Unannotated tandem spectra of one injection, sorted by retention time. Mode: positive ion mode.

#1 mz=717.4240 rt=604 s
(184.0728,100)
(186.0730,5)
(221.1358,5)
(322.3105,5)
(339.2909,8)
(378.2809,6)
(438.4977,16)
(439.5096,4)
(497.2757,16)
(498.2831,9)
(538.5217,7)
(717.4205,4)

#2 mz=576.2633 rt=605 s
(147.1153,5)
(175.1220,5)
(179.1219,5)
(254.2837,5)
(282.2794,5)
(282.3177,10)
(283.2820,9)
(285.2972,5)
(286.3020,5)
(291.2506,5)
(310.3026,8)
(312.3022,9)
(519.2079,10)
(520.2122,6)
(520.5703,6)
(521.2027,8)
(522.3610,5)
(535.2374,100)
(536.2418,24)
(537.2363,41)
(538.2360,18)
(573.5269,5)

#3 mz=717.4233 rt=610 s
(137.0952,7)
(184.0716,100)
(185.0709,8)
(193.1578,7)
(339.2859,4)
(438.4999,16)
(439.5014,5)
(497.2764,43)
(498.2776,14)
(515.2960,5)
(717.4221,14)

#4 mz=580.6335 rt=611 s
(100.1136,14)
(140.1398,17)
(254.2842,64)
(255.2827,40)
(256.2613,32)
(268.2974,39)
(269.3044,20)
(270.3199,19)
(282.3137,100)
(283.3168,30)
(285.2924,15)
(291.2607,14)
(296.3202,16)
(311.3390,14)
(492.5466,24)
(493.5480,15)
(520.5681,20)
(521.5695,24)
(522.5574,18)
(536.5670,21)
(539.5837,18)
(578.4447,18)

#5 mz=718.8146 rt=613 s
(123.1246,4)
(184.0723,100)
(185.0808,4)
(339.2898,8)
(438.5031,20)
(439.5086,6)
(510.2535,4)
(716.7997,11)
(718.8165,24)

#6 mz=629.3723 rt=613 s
(110.0581,12)
(119.0867,11)
(124.0837,8)
(132.1097,11)
(133.0870,11)
(167.0369,8)
(167.0909,8)
(184.1394,8)
(185.0847,8)
(189.1469,8)
(230.2629,8)
(235.1661,9)
(279.2246,8)
(340.3642,9)
(361.3049,10)
(373.2318,10)
(389.3035,8)
(404.3538,8)
(413.2559,8)
(482.4407,10)
(615.0494,9)
(629.3712,100)

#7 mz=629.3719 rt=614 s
(111.1186,4)
(124.0851,4)
(136.0826,4)
(140.0695,4)
(148.9430,4)
(166.0828,4)
(235.1267,4)
(242.2141,4)
(263.2395,4)
(273.0628,4)
(279.2264,4)
(333.2365,4)
(344.2186,4)
(366.3325,4)
(367.3340,4)
(464.5307,4)
(508.0742,4)
(510.5609,4)
(554.7332,4)
(570.3143,4)
(597.2464,4)
(629.3701,100)

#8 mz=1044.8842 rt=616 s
(185.1201,4)
(438.5003,100)
(439.5030,28)
(508.5876,6)
(510.5583,16)
(511.5674,5)
(524.5768,5)
(580.6334,4)
(634.4864,4)
(760.5758,8)
(762.6151,4)

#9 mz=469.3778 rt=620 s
(118.1000,29)
(132.1078,31)
(226.2503,41)
(228.2291,39)
(230.2455,47)
(240.2665,38)
(244.2626,83)
(245.2630,44)
(254.2832,84)
(255.2518,36)
(255.2869,39)
(258.2824,39)
(268.2973,33)
(273.2934,33)
(282.3126,37)
(287.1726,100)
(450.5001,60)
(451.5097,58)
(466.4991,42)
(466.5372,87)
(467.5318,29)
(469.3828,49)

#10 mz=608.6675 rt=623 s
(117.0955,17)
(158.9929,13)
(166.0934,17)
(166.1138,12)
(258.2809,19)
(268.2986,24)
(282.3156,100)
(283.3165,20)
(284.2911,38)
(285.3453,12)
(286.3030,18)
(296.3179,13)
(338.9145,14)
(339.3648,13)
(482.5250,14)
(494.5279,12)
(506.6096,12)
(520.5815,39)
(521.6829,15)
(522.5658,13)
(606.6808,16)
(608.6648,16)

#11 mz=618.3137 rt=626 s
(124.0864,10)
(136.0830,5)
(175.1334,5)
(181.0834,6)
(221.1382,6)
(240.2637,5)
(291.2282,7)
(315.0565,16)
(317.0528,10)
(333.0671,61)
(334.0726,18)
(335.0661,12)
(352.3549,7)
(354.3764,6)
(521.2249,100)
(521.2950,7)
(521.3431,6)
(522.2241,33)
(523.2213,35)
(523.2992,7)
(524.2264,10)
(578.2993,8)

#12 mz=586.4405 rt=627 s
(76.8771,17)
(94.0668,16)
(121.0890,17)
(124.0871,27)
(133.1059,13)
(136.0598,12)
(166.1001,15)
(176.1212,15)
(285.1811,12)
(293.2569,12)
(294.1835,12)
(354.1856,13)
(407.2787,13)
(474.3117,100)
(474.4036,12)
(475.3143,21)
(485.4337,15)
(493.5477,14)
(530.3810,17)
(531.3814,12)
(547.4926,13)
(584.4963,13)

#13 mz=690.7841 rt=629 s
(127.1516,13)
(139.0717,12)
(153.0835,12)
(173.0349,14)
(184.0724,40)
(196.0491,12)
(209.1500,12)
(270.2521,13)
(271.1122,12)
(272.1442,12)
(283.3139,12)
(305.2080,13)
(339.2913,14)
(343.3271,12)
(438.5066,53)
(439.4967,25)
(482.5352,19)
(508.5812,14)
(520.5880,20)
(555.4035,12)
(688.9319,14)
(690.7808,100)

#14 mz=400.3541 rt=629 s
(119.0848,8)
(123.0829,12)
(123.1138,11)
(143.0115,12)
(146.1473,9)
(147.1149,11)
(172.1301,9)
(185.0013,16)
(188.1399,11)
(189.1282,9)
(230.0975,10)
(235.0569,11)
(254.2807,9)
(255.1563,9)
(265.1720,8)
(269.1879,11)
(281.2233,10)
(284.2624,11)
(310.2922,10)
(335.3011,10)
(336.2664,16)
(400.3548,100)

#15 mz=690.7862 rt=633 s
(97.0801,13)
(166.0989,24)
(167.0892,16)
(172.0876,13)
(184.0728,28)
(194.1368,14)
(205.1568,13)
(261.1454,12)
(279.1912,13)
(282.3220,16)
(285.2621,13)
(404.3800,12)
(424.4576,14)
(438.5070,35)
(439.5085,22)
(452.5145,13)
(452.5509,19)
(482.5316,22)
(492.5464,12)
(509.5786,17)
(520.6042,16)
(690.7841,100)

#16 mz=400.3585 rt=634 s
(95.0839,8)
(124.0890,6)
(133.0995,7)
(135.1172,7)
(137.0568,6)
(169.0506,8)
(170.1923,7)
(189.1647,6)
(217.1254,6)
(233.1239,8)
(243.1633,9)
(253.1992,6)
(258.1862,12)
(260.2024,6)
(261.1170,7)
(285.1217,10)
(292.2988,7)
(385.3318,6)
(386.3519,6)
(396.7583,6)
(398.3516,6)
(400.3569,100)

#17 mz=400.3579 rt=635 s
(91.9220,8)
(95.0856,11)
(113.0954,8)
(132.1035,13)
(142.1623,10)
(144.1386,11)
(158.9657,8)
(192.0734,9)
(192.1726,8)
(203.0639,8)
(206.9859,10)
(226.2580,8)
(259.1884,16)
(260.2018,9)
(264.2738,13)
(285.1278,8)
(287.1621,10)
(337.3181,7)
(359.2921,7)
(380.4152,7)
(386.1743,11)
(400.3564,100)

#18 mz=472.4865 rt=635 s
(104.9724,10)
(119.0830,11)
(121.1001,12)
(165.1217,10)
(181.0810,12)
(190.1663,10)
(221.0351,10)
(226.0428,11)
(234.1595,14)
(242.1317,11)
(244.2582,13)
(265.2635,10)
(275.2363,11)
(287.1729,37)
(318.2535,11)
(425.0763,10)
(451.5099,10)
(469.3815,11)
(469.5220,18)
(470.3691,16)
(470.5202,11)
(472.4870,100)

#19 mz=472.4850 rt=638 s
(109.0977,6)
(113.0971,9)
(150.1026,7)
(162.8786,6)
(179.1118,8)
(183.1755,6)
(197.1082,6)
(204.0871,7)
(227.2510,7)
(241.2749,7)
(244.2575,6)
(257.2213,10)
(288.1717,11)
(401.3784,7)
(407.7314,7)
(431.3891,9)
(440.7827,11)
(452.5031,11)
(469.5179,9)
(470.3737,6)
(470.5154,13)
(472.4873,100)

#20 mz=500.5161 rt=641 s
(125.0818,12)
(127.1444,9)
(175.1113,9)
(177.1611,10)
(197.2050,8)
(199.2003,9)
(205.0415,11)
(227.2538,19)
(235.1108,9)
(244.2601,8)
(252.2236,9)
(254.2417,10)
(268.3010,9)
(298.3044,9)
(396.6557,10)
(422.4094,11)
(423.3934,9)
(456.5270,9)
(459.4069,9)
(497.5497,21)
(498.5742,9)
(500.5151,100)

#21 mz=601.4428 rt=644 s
(111.0872,12)
(124.0971,16)
(124.1237,12)
(136.0919,14)
(187.0344,12)
(220.1779,12)
(245.1060,11)
(258.2804,11)
(259.2845,12)
(303.1969,14)
(322.2183,13)
(338.1934,19)
(405.2967,81)
(406.3003,30)
(436.4816,12)
(466.5381,12)
(545.3807,100)
(545.6547,12)
(546.3806,16)
(547.4026,21)
(562.0609,12)
(598.6172,14)

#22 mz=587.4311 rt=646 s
(118.0919,12)
(122.0688,11)
(127.1139,11)
(135.0048,12)
(153.1553,11)
(155.0652,14)
(165.0933,17)
(166.0952,13)
(211.0956,12)
(230.2551,11)
(232.1350,13)
(269.1953,11)
(285.1378,14)
(469.1412,13)
(485.3579,100)
(485.4869,18)
(486.3622,21)
(487.3560,15)
(516.5529,12)
(546.0663,12)
(585.5334,24)
(587.4325,28)

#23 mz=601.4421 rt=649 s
(109.0809,17)
(119.0932,13)
(123.0386,14)
(127.1492,13)
(132.9816,12)
(133.0917,16)
(139.0925,12)
(150.0756,20)
(157.0883,14)
(177.1094,12)
(193.0102,16)
(254.2803,12)
(264.2628,13)
(286.3105,14)
(289.1582,13)
(302.2283,12)
(306.1702,14)
(405.2953,100)
(406.2932,18)
(445.3969,13)
(560.4922,19)
(581.6056,12)

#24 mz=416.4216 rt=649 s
(109.0314,6)
(109.0975,7)
(110.0650,8)
(121.1082,11)
(135.0434,7)
(166.0963,5)
(168.1770,9)
(279.2296,7)
(280.1172,6)
(305.2387,8)
(305.3429,7)
(307.2563,6)
(313.1976,7)
(327.1825,6)
(337.8131,6)
(369.2488,5)
(371.2377,14)
(372.2993,10)
(373.2358,6)
(397.4329,8)
(414.3398,6)
(416.4223,100)

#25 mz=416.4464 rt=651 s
(115.0456,5)
(118.0995,5)
(123.1224,5)
(124.0948,5)
(127.0664,7)
(147.1250,7)
(149.0674,5)
(172.9943,6)
(215.0900,5)
(228.1477,7)
(236.2195,5)
(244.1552,7)
(265.2311,5)
(311.1844,4)
(313.2180,4)
(358.2121,6)
(366.4208,5)
(369.2649,6)
(382.0440,6)
(399.2158,5)
(414.2650,5)
(416.4437,100)

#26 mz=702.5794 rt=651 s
(107.0925,11)
(121.1060,10)
(123.1240,10)
(126.0712,11)
(135.1269,12)
(175.1132,10)
(184.0833,28)
(206.1018,11)
(209.1264,10)
(210.1193,12)
(247.2555,10)
(266.3005,12)
(278.1098,11)
(279.2785,33)
(305.6895,10)
(309.3182,11)
(339.3067,100)
(340.3114,16)
(364.2798,28)
(424.4948,10)
(569.4716,10)
(699.6163,10)

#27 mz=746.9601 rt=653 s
(64.0529,5)
(124.1095,5)
(125.0169,6)
(127.0948,5)
(128.0085,4)
(164.0316,8)
(183.2357,5)
(184.1008,100)
(185.1027,9)
(208.1710,4)
(223.0617,5)
(242.2018,4)
(263.2961,4)
(267.3079,5)
(339.3503,5)
(387.3539,7)
(476.4212,5)
(605.6422,10)
(606.6389,6)
(665.1654,5)
(744.9480,10)
(746.9613,17)

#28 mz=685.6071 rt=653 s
(127.1524,17)
(133.1223,13)
(149.0172,14)
(165.2012,15)
(263.3064,12)
(279.7893,17)
(293.2794,15)
(299.2745,13)
(349.3263,15)
(413.3653,14)
(459.8956,13)
(489.1850,14)
(510.6745,14)
(548.7097,13)
(553.4726,15)
(560.6451,19)
(585.6632,14)
(609.5535,13)
(610.5748,16)
(683.5988,15)
(683.7048,13)
(685.6057,100)

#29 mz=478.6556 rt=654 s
(95.1113,21)
(111.1447,30)
(119.1148,23)
(135.1494,20)
(155.8848,23)
(166.1437,19)
(200.2485,17)
(220.2367,18)
(228.2840,33)
(245.2304,19)
(264.2265,17)
(266.3215,21)
(336.7525,21)
(343.3034,19)
(352.1111,19)
(352.3275,21)
(387.2089,18)
(428.1183,19)
(433.4038,18)
(474.8171,17)
(476.6947,25)
(478.6536,100)

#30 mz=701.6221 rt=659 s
(103.0700,15)
(118.1270,11)
(149.0321,10)
(163.1996,26)
(164.1432,14)
(184.1264,30)
(308.3407,9)
(315.3657,11)
(339.3914,33)
(340.3965,12)
(364.3714,22)
(368.3153,10)
(373.2498,10)
(561.7020,12)
(563.7114,14)
(572.4366,13)
(606.7310,10)
(685.6451,32)
(686.6389,30)
(691.8576,10)
(696.1890,13)
(701.6216,100)

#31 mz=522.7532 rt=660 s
(118.0514,7)
(135.0430,4)
(146.0402,4)
(169.2096,5)
(170.1756,5)
(236.3003,5)
(312.1506,4)
(328.1605,4)
(344.0800,5)
(386.3332,4)
(391.8901,6)
(464.6526,9)
(472.6603,4)
(478.6855,4)
(482.6711,5)
(504.1586,4)
(506.6820,6)
(507.3464,4)
(507.7256,4)
(514.2164,5)
(520.7452,7)
(522.7531,100)

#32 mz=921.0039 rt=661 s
(211.7890,14)
(239.2194,16)
(254.1960,13)
(254.3215,16)
(255.2028,24)
(256.2299,29)
(257.2155,55)
(258.1767,27)
(258.2151,17)
(258.3196,25)
(259.1948,32)
(259.2479,32)
(260.2365,27)
(261.2083,52)
(262.2558,24)
(607.5787,42)
(608.5824,31)
(663.6531,100)
(664.6575,52)
(666.6732,19)
(685.6551,17)
(837.8606,15)

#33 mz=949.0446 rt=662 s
(208.1508,6)
(281.2196,8)
(281.3252,7)
(285.0013,7)
(285.1805,7)
(285.2185,11)
(285.2467,7)
(285.2588,7)
(285.2900,7)
(286.2668,7)
(286.3584,12)
(287.2313,16)
(288.3240,6)
(289.2122,11)
(290.2425,13)
(291.3221,8)
(551.4932,13)
(607.5708,23)
(663.6536,100)
(664.6562,31)
(665.6564,14)
(685.6396,9)

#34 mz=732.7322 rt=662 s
(125.0383,11)
(133.1299,8)
(164.2017,8)
(184.1289,100)
(184.1687,10)
(185.1331,8)
(265.3319,7)
(339.3921,7)
(340.3900,14)
(493.5461,10)
(552.5001,7)
(589.7171,9)
(589.7483,7)
(590.7362,7)
(607.5795,13)
(608.5897,8)
(663.6550,15)
(664.6589,10)
(664.7939,11)
(686.6360,12)
(687.6506,57)
(688.6465,40)

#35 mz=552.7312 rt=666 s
(124.1368,15)
(137.1690,14)
(149.0114,13)
(167.1784,15)
(194.1613,14)
(283.3365,19)
(288.3569,20)
(296.3549,14)
(299.1094,13)
(302.3051,13)
(311.3619,42)
(312.3686,23)
(460.6740,13)
(492.6641,30)
(493.6664,19)
(494.6612,20)
(508.7249,14)
(520.6976,24)
(534.6844,15)
(541.0958,14)
(550.7193,47)
(550.7550,100)

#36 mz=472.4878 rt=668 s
(97.0746,3)
(102.0626,3)
(116.0712,3)
(122.0993,3)
(123.1227,3)
(127.1517,3)
(135.0068,3)
(179.1119,3)
(209.0783,4)
(232.8225,3)
(240.2695,3)
(241.2627,3)
(243.2924,4)
(258.1882,3)
(297.1157,4)
(298.3058,4)
(326.2814,3)
(384.2967,3)
(464.9816,3)
(469.5403,13)
(470.5389,9)
(472.4865,100)

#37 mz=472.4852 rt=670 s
(115.0861,3)
(120.9877,3)
(128.1393,3)
(142.1613,3)
(149.1053,3)
(173.0919,3)
(184.8871,3)
(205.0046,3)
(215.1189,3)
(224.1981,2)
(242.2043,4)
(258.2766,3)
(286.3086,4)
(287.1130,3)
(298.3080,5)
(336.2178,3)
(340.3088,3)
(341.3142,3)
(469.5386,14)
(470.3315,3)
(470.5456,10)
(472.4850,100)

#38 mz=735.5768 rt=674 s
(109.0541,7)
(124.0950,6)
(151.1467,6)
(153.0908,6)
(163.1425,6)
(184.0211,7)
(184.0727,100)
(185.0772,14)
(185.1256,6)
(232.0949,6)
(257.2498,8)
(271.2987,7)
(279.1371,6)
(291.1225,6)
(422.4682,6)
(466.5377,19)
(467.5311,10)
(482.5215,14)
(483.5290,6)
(523.5910,7)
(665.5253,7)
(733.8391,6)

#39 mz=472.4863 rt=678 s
(116.0704,6)
(117.0932,6)
(135.1129,6)
(147.0522,7)
(149.1057,8)
(171.1366,7)
(203.0603,6)
(230.2392,6)
(245.2587,6)
(253.1219,6)
(297.3382,7)
(299.3226,7)
(314.3565,6)
(358.3193,7)
(401.3066,6)
(413.2971,6)
(429.3369,6)
(450.5050,6)
(452.5059,6)
(469.5404,31)
(470.5279,13)
(472.4860,100)

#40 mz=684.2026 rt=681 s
(167.0541,31)
(168.0550,24)
(221.0848,31)
(225.0431,53)
(239.0969,51)
(241.0921,30)
(281.0489,28)
(285.0056,45)
(295.1022,24)
(299.0592,55)
(341.0157,41)
(355.0678,85)
(356.0635,29)
(357.0647,32)
(359.0285,77)
(360.0299,28)
(361.0246,28)
(400.9828,26)
(429.0849,100)
(430.0922,23)
(431.0878,26)
(475.0007,23)

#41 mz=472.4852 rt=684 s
(132.1029,10)
(150.1000,10)
(152.0839,9)
(173.1235,9)
(175.1090,11)
(178.9917,9)
(194.2494,9)
(243.1212,8)
(245.2583,16)
(274.3024,8)
(298.3070,12)
(358.3303,13)
(390.2023,9)
(412.9611,9)
(414.2831,8)
(429.3058,11)
(442.0224,9)
(468.5406,14)
(469.5453,39)
(470.4098,8)
(470.5402,17)
(472.4858,100)

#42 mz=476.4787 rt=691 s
(137.1295,12)
(140.1016,16)
(148.9785,13)
(162.9915,12)
(216.9236,14)
(219.1337,15)
(219.1778,11)
(222.0801,11)
(242.2813,13)
(258.2724,22)
(269.0718,15)
(270.3123,16)
(284.3198,12)
(344.1760,11)
(390.3533,14)
(431.3404,17)
(438.7368,12)
(449.4772,12)
(457.3116,17)
(466.4364,11)
(474.4913,21)
(476.4788,100)

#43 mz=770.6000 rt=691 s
(95.0846,7)
(139.8570,8)
(146.9841,8)
(164.0086,22)
(184.0713,100)
(185.0740,18)
(195.0026,8)
(221.0830,6)
(223.2042,6)
(230.1803,6)
(232.8934,7)
(239.0951,7)
(353.1879,6)
(437.2018,7)
(466.5333,10)
(514.5255,7)
(577.5157,8)
(637.5704,7)
(641.5104,9)
(709.4983,7)
(768.5713,10)
(770.5970,7)

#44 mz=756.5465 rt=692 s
(97.1052,8)
(120.9632,7)
(123.1173,8)
(125.0009,14)
(146.9796,14)
(147.1186,7)
(155.0190,8)
(184.0708,100)
(311.3272,7)
(337.2675,11)
(338.2751,10)
(339.2886,9)
(349.2392,7)
(364.2979,10)
(466.5281,13)
(480.5517,7)
(482.5237,8)
(613.5518,7)
(632.5361,7)
(697.4697,10)
(698.4940,9)
(756.5532,8)

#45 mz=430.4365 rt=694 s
(97.0759,13)
(121.1186,13)
(122.0633,11)
(124.0898,16)
(137.0901,9)
(147.1116,8)
(160.1141,7)
(167.0722,12)
(219.1310,10)
(227.0219,9)
(232.1510,8)
(272.0999,12)
(305.2443,10)
(311.3030,13)
(327.2278,9)
(363.2103,10)
(369.2510,11)
(381.4276,13)
(386.2605,8)
(387.2332,10)
(406.1048,7)
(430.4372,100)

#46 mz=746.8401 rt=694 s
(158.1207,8)
(164.0073,6)
(177.1078,9)
(177.9102,7)
(184.0716,100)
(184.0999,13)
(185.0764,10)
(199.1129,9)
(265.2578,8)
(279.1985,7)
(296.2646,8)
(361.2997,8)
(375.2144,7)
(466.5305,49)
(467.5376,22)
(477.2702,7)
(489.3882,6)
(522.5877,6)
(605.5540,8)
(606.5486,11)
(687.7178,7)
(746.8396,20)

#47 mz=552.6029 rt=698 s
(76.0235,11)
(151.1439,12)
(226.2492,25)
(254.2814,95)
(255.2824,29)
(257.2714,10)
(268.2961,11)
(270.3131,30)
(282.3136,100)
(283.3164,21)
(284.2917,14)
(286.3057,10)
(317.1532,10)
(464.5151,15)
(482.5205,9)
(492.5421,10)
(520.5800,12)
(534.5558,15)
(535.5643,12)
(549.6188,11)
(550.5971,43)
(552.6099,28)

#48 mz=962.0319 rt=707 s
(124.0900,4)
(452.4818,34)
(453.4879,10)
(454.4984,8)
(466.5319,9)
(467.5337,5)
(508.5401,20)
(509.5463,16)
(510.5584,100)
(511.5601,44)
(512.5675,14)
(513.5671,5)

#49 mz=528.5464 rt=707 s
(131.0741,13)
(158.1609,16)
(177.1160,12)
(186.1160,12)
(212.2304,13)
(223.1424,15)
(247.2025,14)
(258.2780,14)
(268.3006,17)
(271.3172,14)
(282.3128,18)
(283.3110,36)
(286.3116,25)
(327.2929,12)
(462.4621,14)
(468.5607,14)
(479.5361,19)
(493.5523,14)
(507.5658,20)
(525.5832,57)
(526.5803,29)
(528.5479,100)

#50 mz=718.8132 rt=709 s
(123.0824,14)
(138.1000,13)
(184.0726,100)
(185.0795,28)
(209.1549,19)
(239.2435,13)
(246.0304,18)
(258.2828,14)
(322.2066,13)
(328.6791,15)
(329.0865,12)
(340.2829,12)
(411.2654,13)
(426.4594,16)
(447.0166,14)
(457.1048,16)
(466.5319,13)
(474.3921,13)
(480.3507,13)
(493.5447,12)
(716.7950,35)
(718.8127,65)

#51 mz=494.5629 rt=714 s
(124.0863,3)
(198.2213,3)
(210.2343,3)
(226.2511,4)
(242.2838,6)
(243.2819,3)
(254.2816,10)
(255.2867,4)
(258.2778,3)
(268.2995,13)
(270.3153,4)
(282.3160,4)
(450.4906,3)
(452.4799,20)
(453.4817,11)
(465.5239,3)
(475.3364,3)
(478.5052,4)
(478.5211,4)
(479.5291,3)
(492.5486,44)
(494.5629,100)

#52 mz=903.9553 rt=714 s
(452.4797,100)
(453.4828,30)
(454.4926,18)
(455.5010,4)

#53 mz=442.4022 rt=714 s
(153.0976,14)
(186.1812,16)
(193.0042,10)
(198.2224,11)
(208.0725,15)
(214.2479,15)
(227.0194,11)
(234.1821,10)
(255.1203,14)
(259.1269,9)
(264.9605,12)
(282.3132,11)
(286.3064,19)
(307.1162,12)
(307.1964,11)
(341.1965,12)
(355.3403,10)
(374.2225,13)
(376.3095,11)
(377.1028,13)
(440.5053,10)
(442.4073,100)

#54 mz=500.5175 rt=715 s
(165.1180,7)
(180.1047,5)
(182.9677,6)
(195.1393,7)
(198.2308,6)
(201.0901,6)
(245.2659,10)
(254.2865,10)
(255.2872,13)
(258.2823,6)
(269.2999,5)
(280.2597,5)
(282.3175,6)
(300.2921,6)
(318.1342,7)
(352.3902,5)
(365.0659,5)
(399.8967,6)
(452.4816,8)
(497.5461,12)
(498.5519,10)
(500.5156,100)

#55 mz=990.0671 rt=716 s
(480.5461,33)
(481.5494,18)
(482.5283,100)
(483.5296,43)
(484.5388,4)
(508.5591,6)
(523.5878,4)
(538.5902,12)

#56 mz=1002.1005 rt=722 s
(454.4896,6)
(467.5396,4)
(482.5157,6)
(492.5460,8)
(493.5541,6)
(494.5649,100)
(495.5662,50)
(496.5622,19)
(497.5509,5)

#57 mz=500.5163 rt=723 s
(123.0892,13)
(125.1331,11)
(144.1472,11)
(173.0789,12)
(198.2243,11)
(239.2622,10)
(240.2625,10)
(245.2705,11)
(254.2809,17)
(259.2808,11)
(272.2975,11)
(282.3143,18)
(284.3378,10)
(286.3054,10)
(324.1008,10)
(408.4543,21)
(457.3476,10)
(495.5610,10)
(497.5632,31)
(498.4138,10)
(498.5550,11)
(500.5179,100)

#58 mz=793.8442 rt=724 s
(135.1171,9)
(184.0725,52)
(185.0743,11)
(250.1383,8)
(280.2733,9)
(283.2863,8)
(321.2443,9)
(352.2897,12)
(354.2923,8)
(387.2077,8)
(466.5306,14)
(482.5243,11)
(508.5432,100)
(509.5464,38)
(510.5445,15)
(510.5862,9)
(511.5690,12)
(522.5975,10)
(606.5500,12)
(667.5249,8)
(735.5264,8)
(790.5779,10)

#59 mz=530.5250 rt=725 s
(104.0072,9)
(121.0709,10)
(130.1589,7)
(132.0963,8)
(133.0869,7)
(135.0016,7)
(183.0566,7)
(249.1584,9)
(264.2657,9)
(268.2943,8)
(274.9279,7)
(275.0796,8)
(286.3188,8)
(353.2007,7)
(399.2137,9)
(457.1563,7)
(483.3402,8)
(489.4249,8)
(526.7418,8)
(528.4856,8)
(528.5471,84)
(530.5251,100)

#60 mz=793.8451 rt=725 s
(88.0432,7)
(175.0326,9)
(184.0721,44)
(185.0900,8)
(227.1215,7)
(279.0998,9)
(285.1361,8)
(402.3893,8)
(482.5276,7)
(494.5603,9)
(508.5442,100)
(509.5507,29)
(510.5519,19)
(523.6025,7)
(606.5433,7)
(606.6382,9)
(608.5786,8)
(664.4420,7)
(735.5341,11)
(737.5632,8)
(738.4681,8)
(789.8210,8)

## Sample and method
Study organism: Pseudomonas aeruginosa group
Acquired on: maXis
Run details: material: sputum (uncultured)
Data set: WinCF pH Experiments
Accession: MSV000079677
